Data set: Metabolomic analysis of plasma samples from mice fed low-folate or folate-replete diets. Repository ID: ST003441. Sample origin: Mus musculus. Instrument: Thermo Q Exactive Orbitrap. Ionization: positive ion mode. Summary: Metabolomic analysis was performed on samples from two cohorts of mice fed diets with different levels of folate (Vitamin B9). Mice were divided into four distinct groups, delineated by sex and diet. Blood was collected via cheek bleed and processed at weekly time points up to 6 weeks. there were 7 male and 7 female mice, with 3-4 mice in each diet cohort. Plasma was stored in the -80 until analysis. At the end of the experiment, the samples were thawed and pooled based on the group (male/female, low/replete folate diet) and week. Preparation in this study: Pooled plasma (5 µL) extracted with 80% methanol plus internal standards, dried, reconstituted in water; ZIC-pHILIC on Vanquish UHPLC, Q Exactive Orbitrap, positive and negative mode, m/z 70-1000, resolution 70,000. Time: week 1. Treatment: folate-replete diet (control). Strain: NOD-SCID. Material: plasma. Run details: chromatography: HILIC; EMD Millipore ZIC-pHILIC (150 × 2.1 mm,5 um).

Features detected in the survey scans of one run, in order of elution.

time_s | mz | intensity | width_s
580 | 789.465 | 2.6e5 | 15
580 | 748.438 | 2.5e5 | 11
580 | 213.123 | 2.3e5 | 13
581 | 749.891 | 3.4e5 | 11
581 | 168.044 | 3.2e5 | 9
581 | 242.125 | 3.1e5 | 19
581 | 682.040 | 3.1e5 | 14
581 | 742.242 | 1.8e5 | 8
581 | 307.026 | 1.7e5 | 11
582 | 751.445 | 3.9e5 | 13
582 | 109.076 | 1.8e5 | 8
583 | 203.053 | 8.1e5 | 12
583 | 681.902 | 5.5e5 | 36
583 | 241.079 | 4.1e5 | 9
583 | 968.696 | 3.3e5 | 8
583 | 652.299 | 3.1e5 | 16
583 | 212.176 | 2.2e5 | 21
583 | 202.071 | 2.2e5 | 7
583 | 140.118 | 1.9e5 | 15
583 | 111.055 | 1.6e5 | 13
584 | 245.161 | 1.1e6 | 28
584 | 606.942 | 5.8e5 | 12
584 | 676.081 | 3.4e5 | 11
585 | 744.489 | 4.8e5 | 34
585 | 853.495 | 4.3e5 | 22
585 | 780.549 | 4.1e5 | 32
585 | 680.011 | 3.8e5 | 15
585 | 868.514 | 3.3e5 | 7
585 | 679.880 | 3.2e5 | 13
585 | 782.063 | 3.1e5 | 8
585 | 146.165 | 2.3e5 | 22
585 | 651.602 | 2.3e5 | 11
585 | 253.034 | 1.8e5 | 5
585 | 456.248 | 1.7e5 | 5
585 | 192.168 | 1.6e5 | 15
587 | 88.039 | 1.1e6 | 11
587 | 898.916 | 9.9e5 | 20
587 | 744.680 | 9.4e5 | 12
587 | 744.775 | 4.8e5 | 7
587 | 79.043 | 3.1e5 | 8
587 | 652.518 | 2.6e5 | 12
588 | 399.144 | 9.9e5 | 14
588 | 329.149 | 8.2e5 | 9
588 | 175.071 | 8.1e5 | 11
588 | 288.074 | 7.7e5 | 11
588 | 899.919 | 5.8e5 | 21
588 | 600.283 | 5.7e5 | 22
588 | 150.014 | 4.0e5 | 9
588 | 968.585 | 2.9e5 | 6
588 | 970.474 | 2.6e5 | 7
588 | 803.467 | 2.5e5 | 8
588 | 900.421 | 2.2e5 | 13
588 | 420.318 | 2.1e5 | 25
588 | 101.035 | 1.9e5 | 5
589 | 216.063 | 6.3e5 | 9
589 | 676.217 | 5.3e5 | 23
589 | 710.830 | 5.1e5 | 11
589 | 708.420 | 5.0e5 | 19
589 | 238.045 | 3.9e5 | 8
589 | 92.046 | 1.8e5 | 5
589 | 212.109 | 1.7e5 | 13
590 | 744.535 | 9.1e5 | 16
590 | 714.328 | 8.2e5 | 5
590 | 822.854 | 5.9e5 | 8
590 | 212.085 | 5.1e5 | 137
590 | 715.852 | 4.4e5 | 9
590 | 676.448 | 3.1e5 | 6
590 | 714.566 | 2.7e5 | 13
590 | 715.613 | 2.5e5 | 15
590 | 105.954 | 2.1e5 | 22
591 | 652.430 | 5.7e5 | 12
591 | 159.068 | 5.2e5 | 7
591 | 652.256 | 5.2e5 | 13
591 | 683.088 | 5.1e5 | 15
591 | 679.836 | 3.9e5 | 6
591 | 176.093 | 3.8e5 | 14
591 | 194.085 | 3.8e5 | 139
591 | 215.094 | 2.6e5 | 27
592 | 751.394 | 5.2e5 | 16
592 | 710.784 | 4.7e5 | 34
592 | 164.091 | 3.2e5 | 15
592 | 212.012 | 2.1e5 | 11
594 | 781.964 | 1.1e6 | 8
594 | 744.585 | 8.6e5 | 14
594 | 744.824 | 8.1e5 | 9
594 | 715.517 | 4.5e5 | 20
594 | 713.612 | 2.5e5 | 11
595 | 749.992 | 8.0e5 | 11
595 | 781.661 | 7.9e5 | 13
595 | 683.224 | 6.8e5 | 18
595 | 679.925 | 6.6e5 | 9
595 | 683.315 | 6.4e5 | 9
595 | 89.055 | 5.6e5 | 9
595 | 791.270 | 5.3e5 | 13
595 | 751.444 | 5.0e5 | 7
595 | 149.057 | 4.6e5 | 9
595 | 970.365 | 3.4e5 | 13
595 | 199.082 | 2.7e5 | 8
595 | 788.014 | 2.6e5 | 7
595 | 153.071 | 2.6e5 | 7
595 | 131.047 | 2.5e5 | 11
596 | 220.067 | 1.0e6 | 12
596 | 200.103 | 9.7e5 | 13
596 | 351.198 | 9.7e5 | 8
596 | 387.190 | 9.5e5 | 13
596 | 130.098 | 9.3e5 | 12
596 | 715.758 | 7.1e5 | 15
596 | 714.278 | 7.0e5 | 16
596 | 409.172 | 6.3e5 | 12
596 | 373.168 | 5.5e5 | 9
596 | 750.248 | 5.4e5 | 28
596 | 868.734 | 5.4e5 | 18
596 | 681.856 | 4.8e5 | 8
596 | 823.013 | 4.6e5 | 14
596 | 158.093 | 4.5e5 | 13
596 | 750.042 | 4.4e5 | 14
596 | 107.065 | 3.9e5 | 13
596 | 868.679 | 3.9e5 | 16
596 | 262.050 | 3.6e5 | 22
596 | 181.058 | 3.4e5 | 9
596 | 239.099 | 3.3e5 | 11
596 | 155.107 | 2.7e5 | 140
597 | 160.074 | 1.0e6 | 14
597 | 787.811 | 4.4e5 | 14
597 | 142.050 | 4.3e5 | 13
597 | 653.520 | 4.1e5 | 7
597 | 395.149 | 3.8e5 | 7
597 | 791.203 | 2.4e5 | 9
597 | 279.159 | 2.3e5 | 157
597 | 202.180 | 2.0e5 | 131
598 | 159.069 | 9.0e5 | 8
598 | 744.727 | 6.2e5 | 50
598 | 246.145 | 6.1e5 | 12
598 | 708.229 | 5.6e5 | 8
598 | 159.023 | 5.2e5 | 13
598 | 652.388 | 5.1e5 | 16
598 | 176.110 | 4.9e5 | 13
598 | 822.748 | 4.9e5 | 13
598 | 743.642 | 4.8e5 | 9
598 | 749.891 | 4.1e5 | 9
598 | 176.041 | 3.7e5 | 12
598 | 826.322 | 3.6e5 | 9
598 | 873.630 | 3.2e5 | 15
598 | 653.476 | 2.8e5 | 11
598 | 153.064 | 2.8e5 | 8
598 | 873.426 | 2.4e5 | 18
599 | 714.374 | 8.3e5 | 20
599 | 781.861 | 6.1e5 | 18
599 | 781.556 | 5.3e5 | 13
599 | 822.959 | 4.8e5 | 21
599 | 652.169 | 4.0e5 | 11
599 | 710.875 | 3.8e5 | 12
601 | 710.692 | 8.1e5 | 9
601 | 710.967 | 5.2e5 | 31
601 | 822.908 | 5.0e5 | 46
601 | 781.760 | 4.6e5 | 16
601 | 751.344 | 3.8e5 | 7
601 | 714.521 | 3.7e5 | 8
601 | 189.113 | 2.0e5 | 117
601 | 875.181 | 2.0e5 | 14
602 | 744.632 | 7.8e5 | 13
602 | 357.122 | 4.6e5 | 16
602 | 653.608 | 3.4e5 | 8
602 | 789.465 | 3.0e5 | 8
602 | 206.055 | 2.9e5 | 18
602 | 781.610 | 2.8e5 | 11
602 | 756.548 | 2.1e5 | 9
602 | 105.954 | 2.0e5 | 115
603 | 652.429 | 5.0e5 | 8
603 | 285.119 | 4.7e5 | 13
603 | 751.645 | 4.3e5 | 11
603 | 212.013 | 2.0e5 | 63
604 | 683.359 | 5.0e5 | 18
604 | 74.096 | 4.0e5 | 14
604 | 98.060 | 2.5e5 | 8
605 | 134.045 | 8.6e5 | 11
605 | 92.046 | 4.9e5 | 9
605 | 744.441 | 4.5e5 | 16
605 | 781.960 | 4.2e5 | 15
605 | 685.270 | 2.1e5 | 9
605 | 192.168 | 2.0e5 | 117
605 | 219.098 | 1.7e5 | 8
607 | 743.740 | 3.6e5 | 11
607 | 714.420 | 3.5e5 | 8
607 | 184.058 | 3.3e5 | 8
607 | 88.039 | 3.0e5 | 9
607 | 714.708 | 2.7e5 | 9
607 | 183.019 | 2.5e5 | 9
607 | 121.045 | 2.5e5 | 7
607 | 676.128 | 2.3e5 | 8
607 | 172.116 | 1.5e5 | 9
608 | 98.984 | 4.9e5 | 12
608 | 212.176 | 1.9e5 | 89
608 | 618.182 | 1.6e5 | 12
609 | 652.256 | 4.7e5 | 5
609 | 676.082 | 4.5e5 | 11
609 | 750.487 | 4.3e5 | 22
609 | 803.289 | 3.6e5 | 13
609 | 750.535 | 3.5e5 | 15
609 | 853.433 | 2.7e5 | 7
